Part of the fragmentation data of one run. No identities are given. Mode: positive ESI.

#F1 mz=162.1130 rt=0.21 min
56.9429 / 18%, 57.9434 / 14%, 61.0403 / 12%, 72.9377 / 36%, 73.9381 / 26%, 89.9641 / 6%, 90.9481 / 9%, 90.9648 / 5%, 91.9486 / 6%, 105.0338 / 49%, 115.9431 / 3%, 115.9601 / 4%, 116.0497 / 5%, 116.9440 / 4%, 116.9747 / 9%, 117.9757 / 16%, 132.9695 / 44%, 133.9707 / 100%, 134.0600 / 6%, 144.0444 / 5%, 150.9804 / 4%, 151.9812 / 12%

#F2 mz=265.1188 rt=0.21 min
55.9351 / 4%, 72.9377 / 21%, 89.9641 / 26%, 90.9482 / 5%, 114.9594 / 7%, 131.9853 / 9%, 132.9695 / 83%, 149.9962 / 8%, 150.9801 / 16%, 174.9912 / 20%, 179.8801 / 8%, 180.8880 / 25%, 190.8726 / 11%, 193.0017 / 13%, 197.8909 / 23%, 201.8867 / 4%, 204.9539 / 10%, 208.8829 / 100%, 222.9656 / 6%, 226.8934 / 48%, 236.8771 / 13%, 254.8878 / 4%

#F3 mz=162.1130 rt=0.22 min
56.9429 / 8%, 57.9433 / 6%, 61.0404 / 10%, 72.9377 / 20%, 73.9381 / 14%, 90.9482 / 7%, 105.0338 / 100%, 105.9591 / 6%, 106.9597 / 5%, 114.9564 / 9%, 115.9644 / 5%, 116.0496 / 32%, 116.9729 / 16%, 117.9751 / 17%, 132.9696 / 47%, 133.9706 / 97%, 134.0600 / 11%, 139.0294 / 26%, 144.0444 / 35%, 149.9648 / 7%, 150.9808 / 8%, 151.9810 / 17%

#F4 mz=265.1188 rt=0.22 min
72.9378 / 11%, 84.9601 / 6%, 89.9641 / 29%, 90.9482 / 3%, 91.0550 / 4%, 114.9593 / 7%, 130.0502 / 3%, 131.9854 / 12%, 132.9695 / 100%, 144.9923 / 6%, 149.9963 / 7%, 150.9800 / 17%, 163.0030 / 4%, 174.9912 / 22%, 193.0023 / 15%, 197.8909 / 4%, 204.9537 / 9%, 204.9718 / 3%, 208.8828 / 16%, 222.9641 / 4%, 226.8934 / 8%, 236.8777 / 5%

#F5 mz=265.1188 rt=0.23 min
56.9655 / 10%, 72.9378 / 9%, 84.9602 / 100%, 89.9642 / 24%, 98.9758 / 7%, 98.9870 / 54%, 101.9863 / 7%, 102.9709 / 7%, 116.9973 / 18%, 122.0714 / 35%, 132.9696 / 85%, 135.0080 / 6%, 144.0478 / 10%, 144.9921 / 89%, 149.9966 / 7%, 150.9799 / 10%, 163.0027 / 75%, 174.9917 / 15%, 193.0012 / 13%, 204.9541 / 7%, 205.0244 / 32%, 208.8829 / 5%

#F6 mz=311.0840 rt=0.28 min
56.9655 / 7%, 84.9601 / 33%, 96.9219 / 7%, 98.9757 / 12%, 103.0062 / 11%, 112.8959 / 100%, 131.0009 / 24%, 145.0162 / 14%, 145.0269 / 8%, 149.0113 / 10%, 157.0162 / 10%, 163.0386 / 8%, 175.0260 / 8%, 191.0220 / 8%, 205.0491 / 9%, 208.9198 / 6%, 226.9295 / 10%, 250.9407 / 11%, 251.0403 / 43%, 268.9496 / 9%, 272.0645 / 10%, 281.0693 / 14%

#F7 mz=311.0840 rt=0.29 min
84.9602 / 33%, 98.9757 / 12%, 103.0060 / 8%, 112.8959 / 100%, 131.0008 / 19%, 145.0161 / 13%, 145.0270 / 6%, 149.0110 / 8%, 157.0167 / 12%, 163.0382 / 11%, 191.0219 / 16%, 200.0444 / 9%, 205.0499 / 15%, 208.9200 / 12%, 223.0664 / 6%, 226.9295 / 13%, 250.9416 / 7%, 251.0402 / 44%, 251.0647 / 9%, 268.9527 / 10%, 272.0641 / 6%, 281.0705 / 10%

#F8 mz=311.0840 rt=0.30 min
84.9602 / 31%, 96.9222 / 7%, 98.9757 / 8%, 112.8959 / 100%, 131.0008 / 16%, 133.0158 / 8%, 145.0160 / 13%, 145.0274 / 7%, 149.0110 / 11%, 157.0161 / 12%, 158.9967 / 7%, 163.0381 / 7%, 191.0232 / 10%, 205.0501 / 7%, 208.9197 / 7%, 226.9290 / 12%, 250.9417 / 9%, 251.0398 / 29%, 251.0643 / 10%, 268.9528 / 12%, 272.0647 / 9%, 281.0703 / 8%

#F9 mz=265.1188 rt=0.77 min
72.9377 / 11%, 84.0447 / 6%, 84.9602 / 20%, 89.9642 / 24%, 98.9870 / 15%, 114.9591 / 10%, 131.9858 / 6%, 132.9695 / 100%, 144.9923 / 17%, 150.9800 / 20%, 157.9642 / 6%, 163.0023 / 28%, 174.9911 / 24%, 193.0021 / 16%, 204.9543 / 7%, 205.0240 / 15%

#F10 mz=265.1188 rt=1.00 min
65.0215 / 4%, 67.0546 / 5%, 72.9376 / 8%, 84.9601 / 14%, 89.9641 / 18%, 98.9869 / 9%, 114.9598 / 6%, 130.0500 / 4%, 131.9857 / 8%, 132.9695 / 100%, 144.9919 / 25%, 148.9864 / 4%, 149.9964 / 6%, 150.9796 / 18%, 163.0025 / 17%, 174.9909 / 16%, 181.9381 / 4%, 193.0014 / 21%, 204.9541 / 7%, 222.9636 / 6%

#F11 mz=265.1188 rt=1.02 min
66.9027 / 5%, 72.9377 / 8%, 75.0150 / 4%, 79.0549 / 5%, 84.9601 / 17%, 89.9639 / 16%, 98.9870 / 10%, 114.9592 / 6%, 130.0503 / 7%, 131.9854 / 13%, 132.9695 / 100%, 144.9922 / 11%, 149.9961 / 5%, 150.9797 / 16%, 163.0027 / 13%, 174.9912 / 12%, 177.7904 / 4%, 193.0012 / 9%, 205.0250 / 5%, 238.2016 / 4%, 253.9642 / 4%

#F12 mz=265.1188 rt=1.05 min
61.0402 / 5%, 71.0499 / 5%, 72.9379 / 7%, 84.9601 / 22%, 85.9166 / 5%, 89.9639 / 23%, 98.9872 / 8%, 114.0665 / 4%, 114.9592 / 8%, 116.9974 / 5%, 130.0502 / 6%, 131.9852 / 9%, 132.9696 / 100%, 144.9920 / 25%, 149.9967 / 9%, 150.9800 / 19%, 163.0032 / 26%, 163.0146 / 4%, 174.9914 / 13%, 193.0013 / 14%, 204.9541 / 8%, 205.0244 / 9%

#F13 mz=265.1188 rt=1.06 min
65.9441 / 5%, 67.0548 / 5%, 72.9379 / 10%, 84.9600 / 13%, 86.0663 / 4%, 89.9641 / 21%, 91.0545 / 6%, 97.0318 / 4%, 98.9870 / 8%, 114.9596 / 6%, 131.9855 / 10%, 132.9696 / 100%, 144.9920 / 18%, 149.9961 / 7%, 150.9801 / 22%, 163.0025 / 14%, 174.9907 / 22%, 193.0017 / 11%, 204.9540 / 6%, 205.0248 / 8%, 222.9644 / 8%

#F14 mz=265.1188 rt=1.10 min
63.9687 / 4%, 72.9378 / 9%, 84.0446 / 5%, 84.9600 / 19%, 89.9641 / 24%, 98.9870 / 13%, 114.9589 / 4%, 130.0499 / 10%, 131.9856 / 9%, 132.9695 / 100%, 144.9919 / 20%, 149.9960 / 7%, 150.9802 / 16%, 163.0026 / 14%, 174.9913 / 16%, 193.0021 / 12%, 205.0249 / 5%, 222.9646 / 7%, 247.1692 / 4%

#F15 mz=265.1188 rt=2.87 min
74.0184 / 36%, 79.0548 / 41%, 81.0704 / 46%, 84.9600 / 100%, 91.0546 / 54%, 93.0701 / 45%, 95.0497 / 36%, 97.0647 / 36%, 98.9862 / 39%, 105.0702 / 80%, 111.0441 / 92%, 119.0856 / 56%, 132.9700 / 44%, 144.9917 / 70%, 163.0015 / 36%, 175.0755 / 53%, 187.1108 / 44%, 193.0862 / 94%, 205.0235 / 65%, 206.1544 / 36%, 207.0991 / 83%, 229.1201 / 43%

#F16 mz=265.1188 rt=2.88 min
67.0550 / 29%, 69.0482 / 26%, 79.0547 / 30%, 81.0705 / 43%, 84.0446 / 46%, 84.9602 / 100%, 91.0543 / 34%, 93.0702 / 27%, 98.9868 / 31%, 105.0702 / 47%, 111.0449 / 36%, 121.0652 / 35%, 130.0499 / 45%, 133.1015 / 27%, 134.8769 / 26%, 144.9922 / 77%, 159.1181 / 29%, 163.0022 / 42%, 193.0859 / 33%, 207.0993 / 83%, 247.1313 / 34%

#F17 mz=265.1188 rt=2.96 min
84.0449 / 45%, 84.9601 / 100%, 95.0859 / 51%, 130.0499 / 91%, 144.9922 / 88%, 145.8913 / 37%, 163.0022 / 72%, 207.0990 / 75%

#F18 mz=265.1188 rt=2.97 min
81.0703 / 66%, 84.9601 / 79%, 91.0550 / 45%, 130.0502 / 76%, 131.0853 / 45%, 144.9916 / 75%, 159.8606 / 51%, 163.0023 / 100%, 191.0685 / 37%, 205.0252 / 37%, 247.1329 / 65%

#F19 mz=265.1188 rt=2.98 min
66.9086 / 40%, 66.9665 / 32%, 81.0708 / 52%, 84.0446 / 38%, 84.0812 / 36%, 84.9602 / 100%, 95.0860 / 35%, 98.9867 / 61%, 123.0808 / 38%, 130.0500 / 80%, 144.9921 / 89%, 163.0022 / 70%, 205.0247 / 46%, 247.1322 / 58%

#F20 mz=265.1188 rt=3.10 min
59.0497 / 34%, 66.9650 / 29%, 84.0448 / 63%, 84.9604 / 71%, 91.0547 / 51%, 95.0861 / 46%, 99.0445 / 53%, 107.0858 / 45%, 109.0647 / 39%, 130.0502 / 53%, 144.9923 / 61%, 145.0642 / 38%, 159.1164 / 39%, 163.0029 / 100%, 192.8924 / 31%, 219.1370 / 33%, 247.1335 / 54%

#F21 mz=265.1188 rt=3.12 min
67.0549 / 52%, 69.0703 / 44%, 71.0494 / 50%, 74.0003 / 44%, 79.0542 / 38%, 81.0706 / 44%, 93.0702 / 63%, 95.0859 / 58%, 98.9870 / 59%, 99.0444 / 98%, 123.0808 / 42%, 130.0500 / 96%, 140.0132 / 35%, 144.9924 / 95%, 151.0760 / 37%, 159.1167 / 48%, 163.0026 / 100%, 195.0360 / 38%

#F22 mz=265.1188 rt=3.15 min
55.0550 / 49%, 84.9601 / 97%, 91.0550 / 54%, 93.0701 / 80%, 95.0496 / 51%, 95.0860 / 62%, 98.9871 / 80%, 99.0444 / 72%, 106.9548 / 49%, 109.0647 / 51%, 130.0495 / 100%, 135.0793 / 50%, 163.0028 / 72%, 205.1219 / 52%

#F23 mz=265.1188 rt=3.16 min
59.0501 / 39%, 79.0544 / 34%, 81.0705 / 78%, 84.9600 / 98%, 91.0547 / 77%, 93.0702 / 74%, 95.0857 / 68%, 99.0443 / 44%, 121.0652 / 40%, 130.0501 / 99%, 131.0854 / 40%, 135.0805 / 55%, 139.0751 / 40%, 144.9919 / 100%, 163.0034 / 73%, 183.1008 / 38%, 205.0253 / 40%, 247.1326 / 62%

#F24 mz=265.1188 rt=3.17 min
62.0936 / 39%, 84.9600 / 93%, 85.0651 / 45%, 91.0546 / 83%, 93.0705 / 55%, 95.0860 / 64%, 98.9871 / 61%, 99.0446 / 79%, 121.0651 / 48%, 130.0496 / 100%, 130.8223 / 50%, 144.9921 / 67%, 163.0019 / 70%, 248.8461 / 41%, 260.9730 / 42%

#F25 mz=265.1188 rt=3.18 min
59.0500 / 44%, 61.9798 / 44%, 67.0550 / 53%, 81.0704 / 47%, 84.9601 / 58%, 91.0545 / 62%, 93.9154 / 38%, 95.0863 / 43%, 105.0703 / 47%, 109.1014 / 34%, 125.1672 / 37%, 129.0653 / 39%, 130.0502 / 100%, 144.9923 / 72%, 159.1156 / 41%, 163.0024 / 52%, 247.1337 / 43%

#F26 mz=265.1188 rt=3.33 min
84.9601 / 100%, 85.9164 / 47%, 91.0549 / 43%, 93.0701 / 46%, 123.0801 / 51%, 124.0754 / 44%, 130.0504 / 53%, 133.8994 / 49%, 144.9917 / 80%, 159.1166 / 45%, 163.0035 / 69%, 163.1101 / 43%, 193.1717 / 44%, 247.1325 / 58%

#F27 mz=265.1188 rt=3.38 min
67.0546 / 58%, 74.8973 / 53%, 79.0544 / 58%, 83.0497 / 68%, 84.0446 / 79%, 84.9601 / 69%, 91.0545 / 82%, 95.0860 / 70%, 98.9866 / 61%, 107.0857 / 73%, 119.0855 / 69%, 130.0502 / 80%, 137.0966 / 61%, 144.9919 / 100%, 163.0033 / 89%

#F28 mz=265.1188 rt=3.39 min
55.8905 / 37%, 83.0499 / 50%, 84.9604 / 54%, 91.0548 / 64%, 99.0442 / 53%, 121.0649 / 44%, 130.0500 / 64%, 142.0756 / 44%, 144.9920 / 83%, 153.8055 / 41%, 163.0028 / 100%, 216.1702 / 44%, 247.1320 / 64%

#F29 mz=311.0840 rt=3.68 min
67.0548 / 83%, 69.0340 / 77%, 69.0704 / 83%, 75.0409 / 58%, 81.0702 / 100%, 93.0703 / 78%, 95.0495 / 69%, 95.0860 / 74%, 99.0445 / 81%, 107.0855 / 84%, 123.1174 / 70%, 160.0075 / 77%, 202.1082 / 62%, 287.0197 / 61%

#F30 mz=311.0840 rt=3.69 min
66.9511 / 54%, 79.0038 / 51%, 81.0705 / 100%, 91.9321 / 55%, 133.1014 / 72%, 194.1102 / 78%

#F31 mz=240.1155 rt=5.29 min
57.0706 / 100%, 71.0860 / 77%, 77.8918 / 36%, 81.0703 / 46%, 93.0699 / 38%, 95.0860 / 47%, 98.0600 / 32%, 105.0335 / 48%, 109.1016 / 58%, 240.1189 / 42%

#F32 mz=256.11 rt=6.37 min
57.0707 / 26%, 60.0815 / 100%, 200.0791 / 31%

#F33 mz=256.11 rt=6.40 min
57.0706 / 43%, 60.0815 / 100%

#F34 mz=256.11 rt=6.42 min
57.0705 / 47%, 60.0815 / 100%, 139.0611 / 24%, 152.9516 / 21%

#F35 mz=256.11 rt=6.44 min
53.0597 / 21%, 57.0707 / 41%, 60.0816 / 100%, 74.0936 / 20%

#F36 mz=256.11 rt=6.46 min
55.0256 / 29%, 57.0706 / 34%, 60.0815 / 100%, 63.9388 / 29%, 66.0466 / 33%, 79.9899 / 28%, 200.0791 / 30%

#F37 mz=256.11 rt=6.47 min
57.0706 / 44%, 60.0815 / 100%, 74.8839 / 28%, 85.9208 / 25%, 100.8754 / 28%, 137.0232 / 28%, 152.9769 / 33%, 239.2170 / 27%

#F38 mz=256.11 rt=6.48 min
60.0215 / 32%, 60.0815 / 100%, 107.9254 / 34%, 198.1134 / 37%, 200.0783 / 47%

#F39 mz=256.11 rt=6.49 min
60.0815 / 100%, 73.9517 / 35%, 217.2390 / 47%, 242.9474 / 44%

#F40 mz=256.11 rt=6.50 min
57.0706 / 100%, 60.0815 / 72%, 80.1060 / 53%, 93.0470 / 59%, 95.0859 / 62%, 246.9617 / 53%, 249.9366 / 51%

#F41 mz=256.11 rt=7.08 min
53.9444 / 38%, 57.0706 / 52%, 61.0113 / 36%, 63.8875 / 39%, 64.0557 / 42%, 81.0705 / 50%, 90.9895 / 38%, 200.0789 / 100%

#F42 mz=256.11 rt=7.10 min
55.0726 / 53%, 67.0547 / 64%, 152.1620 / 55%, 161.9429 / 52%, 200.0787 / 100%

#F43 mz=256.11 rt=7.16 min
60.9485 / 76%, 70.0966 / 65%, 110.9900 / 100%, 182.0684 / 79%, 196.7684 / 73%, 200.0789 / 92%

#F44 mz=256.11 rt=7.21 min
81.0700 / 54%, 91.0546 / 58%, 150.9391 / 63%, 228.0744 / 100%, 238.8550 / 67%, 241.0626 / 64%

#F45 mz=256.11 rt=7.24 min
51.0216 / 64%, 85.9363 / 59%, 126.9284 / 66%, 190.9746 / 68%, 200.0787 / 100%

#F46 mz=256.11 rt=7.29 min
85.8675 / 35%, 91.0550 / 40%, 131.9771 / 38%, 200.0789 / 100%, 228.0735 / 41%

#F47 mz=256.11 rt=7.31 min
137.0230 / 82%, 195.9597 / 78%, 200.0780 / 100%, 221.9280 / 72%

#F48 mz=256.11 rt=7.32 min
98.0962 / 51%, 138.0274 / 97%, 192.9300 / 66%, 200.0782 / 100%

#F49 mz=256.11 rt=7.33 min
200.0787 / 100%

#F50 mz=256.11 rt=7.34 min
146.8281 / 84%, 186.1250 / 90%, 217.1568 / 100%

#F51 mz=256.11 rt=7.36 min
200.0787 / 100%

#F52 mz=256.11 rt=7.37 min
69.0707 / 43%, 69.9261 / 34%, 200.0783 / 100%, 206.0355 / 41%, 224.1833 / 40%

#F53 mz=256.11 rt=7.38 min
57.0706 / 41%, 137.0230 / 50%, 200.0785 / 100%, 234.7427 / 40%, 236.1110 / 39%

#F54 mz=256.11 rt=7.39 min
81.0702 / 57%, 134.1458 / 59%, 200.0789 / 100%, 228.0734 / 80%, 231.9584 / 56%

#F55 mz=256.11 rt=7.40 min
57.0704 / 37%, 71.0864 / 38%, 80.9276 / 31%, 81.0708 / 33%, 85.8882 / 35%, 91.0541 / 39%, 200.0786 / 100%, 204.1039 / 43%

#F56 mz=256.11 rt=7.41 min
94.0800 / 56%, 134.0938 / 59%, 138.0252 / 50%, 200.0778 / 100%, 253.2566 / 57%

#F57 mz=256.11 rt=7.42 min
51.0501 / 41%, 57.0704 / 41%, 128.9848 / 37%, 133.9094 / 51%, 192.1024 / 53%, 200.0792 / 100%, 202.8514 / 40%, 228.0748 / 44%, 247.1009 / 39%, 256.1096 / 58%

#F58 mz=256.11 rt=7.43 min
50.9651 / 47%, 65.0254 / 52%, 122.0114 / 52%, 137.0232 / 52%, 170.8102 / 53%, 188.9571 / 49%, 200.0788 / 100%

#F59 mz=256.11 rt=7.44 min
200.0771 / 92%, 213.2631 / 85%, 238.0551 / 100%

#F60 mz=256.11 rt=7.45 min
98.0599 / 59%, 101.9417 / 63%, 134.0602 / 58%, 200.0784 / 75%, 228.0727 / 100%, 238.7951 / 66%, 256.1067 / 64%

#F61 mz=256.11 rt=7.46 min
91.1024 / 45%, 109.0085 / 47%, 200.0787 / 100%, 256.1085 / 49%

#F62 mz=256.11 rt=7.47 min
200.0781 / 100%, 201.9718 / 27%

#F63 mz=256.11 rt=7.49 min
74.9524 / 51%, 88.0817 / 47%, 91.0546 / 53%, 193.2032 / 42%, 200.0784 / 100%

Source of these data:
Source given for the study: chemicals
Acquired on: Q Exactive Plus
Extract: 50% ethanol
Method: positive mode, Q Exactive Plus
Treatment: carnitine spot, 10 uM
Material: skin swab extract
Title: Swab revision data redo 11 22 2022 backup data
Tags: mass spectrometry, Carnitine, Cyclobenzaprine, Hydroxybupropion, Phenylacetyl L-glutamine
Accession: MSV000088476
